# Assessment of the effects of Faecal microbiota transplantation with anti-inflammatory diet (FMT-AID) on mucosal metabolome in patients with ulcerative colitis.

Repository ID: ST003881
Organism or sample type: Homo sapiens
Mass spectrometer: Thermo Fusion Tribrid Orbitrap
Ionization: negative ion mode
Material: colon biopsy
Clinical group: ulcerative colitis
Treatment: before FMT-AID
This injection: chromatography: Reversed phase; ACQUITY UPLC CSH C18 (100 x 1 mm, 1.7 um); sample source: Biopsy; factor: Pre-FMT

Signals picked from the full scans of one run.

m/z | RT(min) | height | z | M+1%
373.2095 | 7.24 | 2.7e4 | - | -
243.1351 | 7.24 | 2.2e4 | - | -
132.0745 | 7.24 | 1.0e4 | - | -
257.1032 | 7.24 | 9.7e3 | - | -
172.9579 | 7.24 | 9.3e3 | - | -
246.9366 | 7.24 | 7.7e3 | - | -
167.0349 | 7.24 | 7.7e3 | - | -
194.0764 | 7.24 | 6.1e3 | - | -
174.9816 | 7.24 | 6.0e3 | - | -
458.5791 | 7.24 | 5.2e3 | - | -
735.3798 | 7.27 | 4.2e4 | 2 | 76
145.0505 | 7.27 | 2.2e4 | - | -
112.9989 | 7.27 | 2.0e4 | - | -
89.0334 | 7.27 | 1.2e4 | - | -
115.9217 | 7.27 | 8.3e3 | - | -
311.9346 | 7.27 | 8.0e3 | - | -
401.2408 | 7.27 | 7.4e3 | - | -
327.8594 | 7.27 | 7.0e3 | - | -
490.8173 | 7.27 | 6.5e3 | - | -
495.2099 | 7.30 | 9.3e4 | 1 | 22
559.3100 | 7.30 | 5.5e4 | 1 | 21
293.1145 | 7.30 | 2.2e4 | - | -
384.9355 | 7.30 | 2.1e4 | - | -
486.2572 | 7.30 | 2.0e4 | - | -
424.1881 | 7.30 | 1.7e4 | - | -
502.2521 | 7.30 | 1.5e4 | - | -
89.0151 | 7.30 | 1.4e4 | - | -
289.9343 | 7.30 | 1.1e4 | - | -
176.9521 | 7.30 | 1.1e4 | - | -
379.0505 | 7.30 | 8.2e3 | - | -
448.1463 | 7.30 | 7.8e3 | - | -
174.9605 | 7.30 | 7.3e3 | - | -
174.9308 | 7.30 | 7.0e3 | - | -
194.0511 | 7.30 | 6.7e3 | - | -
681.2355 | 7.30 | 5.2e3 | - | -
696.3580 | 7.33 | 7.7e4 | 1 | 37
328.2244 | 7.33 | 2.7e4 | - | -
746.3376 | 7.33 | 2.0e4 | - | -
377.1356 | 7.33 | 8.1e3 | - | -
458.8619 | 7.33 | 6.7e3 | - | -
268.8685 | 7.33 | 6.5e3 | - | -
112.0038 | 7.33 | 5.9e3 | - | -
701.3005 | 7.36 | 3.8e4 | 1 | 29
177.9570 | 7.36 | 1.8e4 | - | -
225.1133 | 7.36 | 1.2e4 | - | -
745.8981 | 7.39 | 9.5e4 | 2 | 80
516.3043 | 7.39 | 3.9e4 | - | -
528.2679 | 7.39 | 3.8e4 | - | -
330.2036 | 7.39 | 3.4e4 | - | -
744.3904 | 7.39 | 3.3e4 | 1 | 38
174.0020 | 7.39 | 2.4e4 | - | -
186.0771 | 7.39 | 2.2e4 | - | -
344.0405 | 7.39 | 8.9e3 | - | -
73.0293 | 7.39 | 6.4e3 | - | -
327.9212 | 7.39 | 6.1e3 | - | -
436.1728 | 7.42 | 3.1e4 | - | -
321.0951 | 7.42 | 3.0e4 | - | -
506.1896 | 7.42 | 2.6e4 | - | -
391.1989 | 7.42 | 1.9e4 | - | -
306.9377 | 7.42 | 1.8e4 | - | -
277.1559 | 7.42 | 1.6e4 | - | -
203.0925 | 7.42 | 1.5e4 | - | -
368.8898 | 7.42 | 8.3e3 | - | -
258.9601 | 7.42 | 7.6e3 | - | -
90.9979 | 7.42 | 7.1e3 | - | -
91.2349 | 7.42 | 7.1e3 | - | -
320.8866 | 7.42 | 6.6e3 | - | -
90.7732 | 7.42 | 6.5e3 | - | -
196.0616 | 7.42 | 6.2e3 | - | -
659.3627 | 7.45 | 9.9e4 | 1 | 26
846.3884 | 7.45 | 5.7e4 | 2 | 62
392.1652 | 7.45 | 5.2e4 | - | -
445.2129 | 7.45 | 3.0e4 | - | -
558.2605 | 7.45 | 2.1e4 | - | -
216.1242 | 7.45 | 1.0e4 | - | -
257.0070 | 7.45 | 9.1e3 | - | -
155.0349 | 7.45 | 8.3e3 | - | -
90.9082 | 7.45 | 6.4e3 | - | -
172.0978 | 7.48 | 2.8e4 | - | -
192.0666 | 7.48 | 1.5e4 | - | -
299.9244 | 7.48 | 9.3e3 | - | -
240.0338 | 7.48 | 7.9e3 | - | -
174.9604 | 7.48 | 7.7e3 | - | -
450.0805 | 7.48 | 6.3e3 | - | -
186.1135 | 7.50 | 9.5e4 | - | -
413.2772 | 7.50 | 6.3e4 | 1 | 19
701.3482 | 7.50 | 5.4e4 | - | -
459.2462 | 7.50 | 1.7e4 | - | -
174.0560 | 7.50 | 1.0e4 | - | -
101.9408 | 7.50 | 6.9e3 | - | -
330.8994 | 7.50 | 6.7e3 | - | -
95.0249 | 7.50 | 6.1e3 | - | -
145.9416 | 7.50 | 5.8e3 | - | -
160.8926 | 7.50 | 5.2e3 | - | -
473.2255 | 7.53 | 9.3e4 | - | -
208.0616 | 7.53 | 4.4e4 | - | -
275.1039 | 7.53 | 4.0e4 | - | -
146.9232 | 7.53 | 3.5e4 | - | -
152.9784 | 7.53 | 3.0e4 | - | -
280.9384 | 7.53 | 1.8e4 | - | -
130.9288 | 7.53 | 9.0e3 | - | -
305.0183 | 7.53 | 8.9e3 | - | -
208.0544 | 7.53 | 8.1e3 | - | -
240.0515 | 7.53 | 7.8e3 | - | -
84.9905 | 7.53 | 7.0e3 | - | -
199.0013 | 7.53 | 6.8e3 | - | -
147.0661 | 7.53 | 5.4e3 | - | -
319.0956 | 7.56 | 4.5e4 | - | -
300.1931 | 7.56 | 3.8e4 | - | -
340.2243 | 7.56 | 2.1e4 | - | -
325.5374 | 7.56 | 1.4e4 | - | -
207.9677 | 7.56 | 6.1e3 | - | -
514.2995 | 7.59 | 1.1e5 | 1 | 16
91.0128 | 7.59 | 4.7e4 | - | -
247.1189 | 7.59 | 3.3e4 | - | -
209.0456 | 7.59 | 2.8e4 | - | -
593.2234 | 7.59 | 2.8e4 | 1 | 34
90.9950 | 7.59 | 2.3e4 | - | -
324.5294 | 7.59 | 1.4e4 | - | -
314.1149 | 7.59 | 1.4e4 | - | -
114.0559 | 7.59 | 9.0e3 | - | -
153.0031 | 7.59 | 8.0e3 | - | -
147.0450 | 7.59 | 7.2e3 | - | -
176.0353 | 7.59 | 6.8e3 | - | -
338.9685 | 7.59 | 6.6e3 | - | -
172.0615 | 7.59 | 5.5e3 | - | -
632.3782 | 7.62 | 7.3e4 | 1 | 33
513.3044 | 7.62 | 5.2e4 | - | -
915.4365 | 7.62 | 5.1e4 | 2 | 108
314.2088 | 7.62 | 3.5e4 | - | -
90.9934 | 7.62 | 2.8e4 | - | -
182.9886 | 7.62 | 2.1e4 | - | -
545.2736 | 7.62 | 1.7e4 | - | -
222.9501 | 7.62 | 8.8e3 | - | -
116.9423 | 7.62 | 8.4e3 | - | -
320.9534 | 7.62 | 8.3e3 | - | -
181.0506 | 7.62 | 6.6e3 | - | -
204.0667 | 7.65 | 5.3e4 | - | -
230.9559 | 7.65 | 4.9e4 | - | -
742.3615 | 7.65 | 2.2e4 | - | -
112.9990 | 7.65 | 1.5e4 | - | -
228.9941 | 7.65 | 1.1e4 | - | -
132.9483 | 7.65 | 8.7e3 | - | -
173.1183 | 7.65 | 7.2e3 | - | -
283.1189 | 7.68 | 5.5e4 | 1 | 15
74.9303 | 7.68 | 2.8e4 | - | -
181.9917 | 7.68 | 2.4e4 | - | -
696.3557 | 7.68 | 1.5e4 | - | -
357.2145 | 7.68 | 1.4e4 | - | -
431.2304 | 7.68 | 1.3e4 | - | -
294.9539 | 7.68 | 1.3e4 | - | -
392.1830 | 7.71 | 7.7e4 | - | -
872.3839 | 7.71 | 6.5e4 | - | -
358.1986 | 7.71 | 4.8e4 | - | -
781.3477 | 7.71 | 3.4e4 | 2 | 75
206.0823 | 7.71 | 2.6e4 | - | -
250.1086 | 7.71 | 1.1e4 | - | -
112.9877 | 7.71 | 9.9e3 | - | -
710.3524 | 7.74 | 1.1e5 | 1 | 40
558.3148 | 7.74 | 4.6e4 | - | -
674.3530 | 7.74 | 3.9e4 | - | -
671.8335 | 7.74 | 2.9e4 | - | -
372.2143 | 7.74 | 2.2e4 | - | -
378.2036 | 7.74 | 2.2e4 | - | -
247.0824 | 7.74 | 1.9e4 | - | -
247.0225 | 7.74 | 1.7e4 | - | -
334.1775 | 7.74 | 9.3e3 | - | -
177.0556 | 7.74 | 6.6e3 | - | -
338.1724 | 7.77 | 5.9e4 | 1 | 15
144.0454 | 7.77 | 5.9e4 | - | -
91.0129 | 7.77 | 4.3e4 | - | -
255.1352 | 7.77 | 4.1e4 | - | -
344.2192 | 7.77 | 1.3e4 | - | -
196.9854 | 7.77 | 1.1e4 | - | -
184.0979 | 7.77 | 1.0e4 | - | -
529.2125 | 7.77 | 7.7e3 | - | -
586.3210 | 7.80 | 4.0e4 | - | -
195.0647 | 7.80 | 2.2e4 | - | -
164.0352 | 7.80 | 2.0e4 | - | -
735.3164 | 7.80 | 1.0e4 | - | -
236.9296 | 7.80 | 8.3e3 | - | -
311.9346 | 7.80 | 6.9e3 | - | -
449.2043 | 7.83 | 1.0e5 | - | -
724.3258 | 7.83 | 1.0e5 | 2 | 74
270.0960 | 7.83 | 6.9e4 | - | -
138.0195 | 7.83 | 6.9e4 | - | -
652.8532 | 7.83 | 4.0e4 | 2 | 65
91.0056 | 7.83 | 3.6e4 | - | -
254.0494 | 7.83 | 2.9e4 | - | -
217.1082 | 7.83 | 2.1e4 | - | -
189.0768 | 7.83 | 1.7e4 | - | -
112.9989 | 7.83 | 1.6e4 | - | -
406.2348 | 7.83 | 1.5e4 | - | -
196.0251 | 7.83 | 1.5e4 | - | -
116.9308 | 7.83 | 1.0e4 | - | -
427.2563 | 7.83 | 1.0e4 | - | -
214.0333 | 7.83 | 1.0e4 | - | -
68.9955 | 7.83 | 7.3e3 | - | -
225.0170 | 7.83 | 7.2e3 | - | -
102.9377 | 7.83 | 5.8e3 | - | -
431.0985 | 7.86 | 4.8e4 | - | -
340.1879 | 7.86 | 2.1e4 | - | -
528.7109 | 7.86 | 1.9e4 | - | -
297.0364 | 7.86 | 1.2e4 | - | -
397.2458 | 7.86 | 1.2e4 | - | -
270.9710 | 7.86 | 8.1e3 | - | -
248.0725 | 7.86 | 7.1e3 | - | -
420.2508 | 7.86 | 6.7e3 | - | -
202.9609 | 7.86 | 6.7e3 | - | -
442.2673 | 7.89 | 8.0e4 | - | -
910.4900 | 7.89 | 7.6e4 | 1 | 45
90.9941 | 7.89 | 5.2e4 | - | -
479.2644 | 7.89 | 4.9e4 | - | -
511.2752 | 7.89 | 4.4e4 | - | -
506.2833 | 7.89 | 2.4e4 | - | -
197.0432 | 7.89 | 2.3e4 | - | -
481.2616 | 7.89 | 1.4e4 | - | -
543.2131 | 7.89 | 1.4e4 | - | -
89.0152 | 7.89 | 1.2e4 | - | -
115.9222 | 7.89 | 1.1e4 | - | -
116.9146 | 7.89 | 8.8e3 | - | -
118.0508 | 7.89 | 6.8e3 | - | -
218.9635 | 7.89 | 6.6e3 | - | -
174.9308 | 7.89 | 6.4e3 | - | -
782.4901 | 7.92 | 5.9e4 | 1 | 37
342.2400 | 7.92 | 5.6e4 | - | -
503.2548 | 7.92 | 4.5e4 | - | -
349.9068 | 7.92 | 1.3e4 | - | -
376.2244 | 7.92 | 1.2e4 | - | -
192.9935 | 7.92 | 1.1e4 | - | -
813.9297 | 7.92 | 8.0e3 | - | -
851.3886 | 7.95 | 5.0e4 | 2 | 81
90.9934 | 7.95 | 4.0e4 | - | -
562.2885 | 7.95 | 2.0e4 | - | -
204.9566 | 7.95 | 1.8e4 | - | -
557.3308 | 7.95 | 1.7e4 | - | -
260.9023 | 7.95 | 8.9e3 | - | -
221.0104 | 7.95 | 8.0e3 | - | -
222.9501 | 7.95 | 7.6e3 | - | -
100.9258 | 7.95 | 6.6e3 | - | -
815.9216 | 7.98 | 7.6e4 | 2 | 79
392.1830 | 7.98 | 5.4e4 | - | -
504.2831 | 7.98 | 2.6e4 | - | -
413.2773 | 7.98 | 2.3e4 | - | -
112.9989 | 7.98 | 1.7e4 | - | -
438.9791 | 7.98 | 8.9e3 | - | -
285.0981 | 7.98 | 6.5e3 | - | -
902.4117 | 8.01 | 4.1e4 | 2 | 71
166.9985 | 8.01 | 3.2e4 | - | -
304.0804 | 8.01 | 2.6e4 | - | -
502.2522 | 8.01 | 2.4e4 | - | -
136.8916 | 8.01 | 1.3e4 | - | -
456.2469 | 8.01 | 1.1e4 | - | -
267.0875 | 8.01 | 6.3e3 | - | -
127.0763 | 8.04 | 5.4e4 | - | -
461.2408 | 8.04 | 3.5e4 | 1 | 27
194.9058 | 8.04 | 2.6e4 | - | -
91.0137 | 8.04 | 2.6e4 | - | -
471.2826 | 8.04 | 2.3e4 | - | -
175.0975 | 8.04 | 1.4e4 | - | -
671.3449 | 8.04 | 1.4e4 | - | -
209.0456 | 8.04 | 1.1e4 | - | -
85.0293 | 8.04 | 7.0e3 | - | -
210.0772 | 8.04 | 6.8e3 | - | -
243.0875 | 8.04 | 6.3e3 | - | -
227.0926 | 8.07 | 5.3e4 | - | -
542.3199 | 8.07 | 3.5e4 | - | -
477.2723 | 8.07 | 3.1e4 | - | -
356.2557 | 8.07 | 3.0e4 | - | -
168.0302 | 8.07 | 2.8e4 | - | -
269.1033 | 8.07 | 2.7e4 | - | -
89.0255 | 8.07 | 1.4e4 | - | -
167.0349 | 8.07 | 8.8e3 | - | -
137.0355 | 8.07 | 7.0e3 | - | -
458.8618 | 8.07 | 6.3e3 | - | -
299.2593 | 8.07 | 5.1e3 | - | -
787.4579 | 8.10 | 8.0e4 | 1 | 42
385.1618 | 8.10 | 4.0e4 | - | -
548.2729 | 8.10 | 3.6e4 | - | -
217.1082 | 8.10 | 2.8e4 | - | -
197.0819 | 8.10 | 2.1e4 | - | -
455.2514 | 8.10 | 2.1e4 | - | -
408.1965 | 8.10 | 1.7e4 | - | -
258.0205 | 8.10 | 1.3e4 | - | -
254.9391 | 8.10 | 1.3e4 | - | -
237.0770 | 8.10 | 1.3e4 | - | -
89.0258 | 8.10 | 1.2e4 | - | -
116.9308 | 8.10 | 1.0e4 | - | -
330.8993 | 8.10 | 6.8e3 | - | -
109.0293 | 8.10 | 6.2e3 | - | -
468.2466 | 8.13 | 9.0e4 | 1 | 27
91.0132 | 8.13 | 4.6e4 | - | -
317.1145 | 8.13 | 3.6e4 | - | -
90.9950 | 8.13 | 2.9e4 | - | -
828.4000 | 8.13 | 1.6e4 | - | -
220.0616 | 8.13 | 1.5e4 | - | -
275.1502 | 8.13 | 1.2e4 | - | -
190.0509 | 8.13 | 8.9e3 | - | -
236.0256 | 8.13 | 8.4e3 | - | -
224.0024 | 8.13 | 7.9e3 | - | -
102.9486 | 8.13 | 7.4e3 | - | -
174.9605 | 8.13 | 7.2e3 | - | -
576.8642 | 8.13 | 5.9e3 | - | -
360.1302 | 8.16 | 4.0e4 | - | -
487.2412 | 8.16 | 3.4e4 | - | -
303.1387 | 8.16 | 2.9e4 | - | -
387.1663 | 8.16 | 2.3e4 | - | -
200.1292 | 8.16 | 1.8e4 | - | -
457.3035 | 8.16 | 1.1e4 | - | -
539.1819 | 8.16 | 1.1e4 | - | -
181.0142 | 8.16 | 9.2e3 | - | -
145.9416 | 8.16 | 8.6e3 | - | -
198.0408 | 8.16 | 7.8e3 | - | -
71.0136 | 8.16 | 6.2e3 | - | -
173.0819 | 8.19 | 1.1e5 | 1 | 11
261.1345 | 8.19 | 9.5e4 | 1 | 15
684.7996 | 8.19 | 6.8e4 | 2 | 70
369.2186 | 8.19 | 6.2e4 | - | -
374.1758 | 8.19 | 2.6e4 | - | -
211.0547 | 8.19 | 1.3e4 | - | -
229.1083 | 8.19 | 9.2e3 | - | -
156.1029 | 8.19 | 8.9e3 | - | -
265.0720 | 8.19 | 8.5e3 | - | -
89.0337 | 8.19 | 8.3e3 | - | -
326.9036 | 8.19 | 7.9e3 | - | -
246.9366 | 8.19 | 6.1e3 | - | -
200.0929 | 8.22 | 4.1e4 | - | -
879.9285 | 8.22 | 3.4e4 | 2 | 116
234.0773 | 8.22 | 2.9e4 | - | -
528.2679 | 8.22 | 2.3e4 | - | -
183.0047 | 8.22 | 9.3e3 | - | -
95.0249 | 8.22 | 5.3e3 | - | -
403.2340 | 8.25 | 4.5e4 | 1 | 24
112.9990 | 8.25 | 1.8e4 | - | -
130.9468 | 8.25 | 6.1e3 | - | -
341.1246 | 8.25 | 5.8e3 | - | -
193.0210 | 8.28 | 9.9e4 | - | -
491.1927 | 8.28 | 4.2e4 | - | -
254.0543 | 8.28 | 1.8e4 | - | -
252.0388 | 8.28 | 6.3e3 | - | -
139.0036 | 8.28 | 6.3e3 | - | -
118.9924 | 8.28 | 6.2e3 | - | -
477.0783 | 8.30 | 1.0e5 | 1 | 28
289.0388 | 8.30 | 1.0e5 | 1 | 12
179.0350 | 8.30 | 8.9e4 | 1 | 7
471.0613 | 8.30 | 8.9e4 | - | -
251.0095 | 8.30 | 8.6e4 | 1 | 11
810.4057 | 8.30 | 6.9e4 | 1 | 34
340.9815 | 8.30 | 5.8e4 | 1 | 19
369.9996 | 8.30 | 4.0e4 | - | -
539.0490 | 8.30 | 3.6e4 | - | -
458.9837 | 8.30 | 3.4e4 | - | -
545.0661 | 8.30 | 3.4e4 | - | -
338.9811 | 8.30 | 3.3e4 | - | -
147.0087 | 8.30 | 3.0e4 | - | -
379.9845 | 8.30 | 2.6e4 | - | -
332.9688 | 8.30 | 2.4e4 | - | -
77.0394 | 8.30 | 2.3e4 | - | -
207.0300 | 8.30 | 2.1e4 | - | -
192.7562 | 8.30 | 2.0e4 | - | -
307.0315 | 8.30 | 2.0e4 | - | -
346.9845 | 8.30 | 2.0e4 | - | -
379.0088 | 8.30 | 1.9e4 | - | -
239.0560 | 8.30 | 1.6e4 | - | -
607.0363 | 8.30 | 1.5e4 | - | -
353.0093 | 8.30 | 1.4e4 | - | -
303.0269 | 8.30 | 1.4e4 | - | -
318.9970 | 8.30 | 1.3e4 | - | -
319.1302 | 8.30 | 1.3e4 | - | -
189.1135 | 8.30 | 1.3e4 | - | -
147.0451 | 8.30 | 1.3e4 | - | -
433.9613 | 8.30 | 1.1e4 | - | -
452.9670 | 8.30 | 1.1e4 | - | -
90.9968 | 8.30 | 1.0e4 | - | -
312.9801 | 8.30 | 9.6e3 | - | -
203.0867 | 8.30 | 7.7e3 | - | -
301.0312 | 8.30 | 7.3e3 | - | -
390.9963 | 8.33 | 1.0e5 | 1 | 15
321.9789 | 8.33 | 2.4e4 | - | -
305.0646 | 8.33 | 2.4e4 | - | -
193.0698 | 8.33 | 2.3e4 | - | -
359.1351 | 8.33 | 2.2e4 | - | -
376.1339 | 8.33 | 1.6e4 | - | -
231.1239 | 8.33 | 1.5e4 | - | -
355.1037 | 8.33 | 1.2e4 | - | -
119.0501 | 8.33 | 1.1e4 | - | -
193.0146 | 8.33 | 7.8e3 | - | -
115.0035 | 8.33 | 5.8e3 | - | -
397.0131 | 8.36 | 4.7e4 | - | -
526.9711 | 8.36 | 1.4e4 | - | -
150.0018 | 8.36 | 1.3e4 | - | -
406.9688 | 8.36 | 9.4e3 | - | -
823.4372 | 8.39 | 7.9e4 | 1 | 48
269.1509 | 8.39 | 3.3e4 | - | -
337.1230 | 8.39 | 2.1e4 | - | -
432.1813 | 8.39 | 1.7e4 | - | -
138.0276 | 8.39 | 9.5e3 | - | -
268.0420 | 8.39 | 7.1e3 | - | -
431.2289 | 8.42 | 7.7e4 | 1 | 22
209.0795 | 8.42 | 5.6e4 | - | -
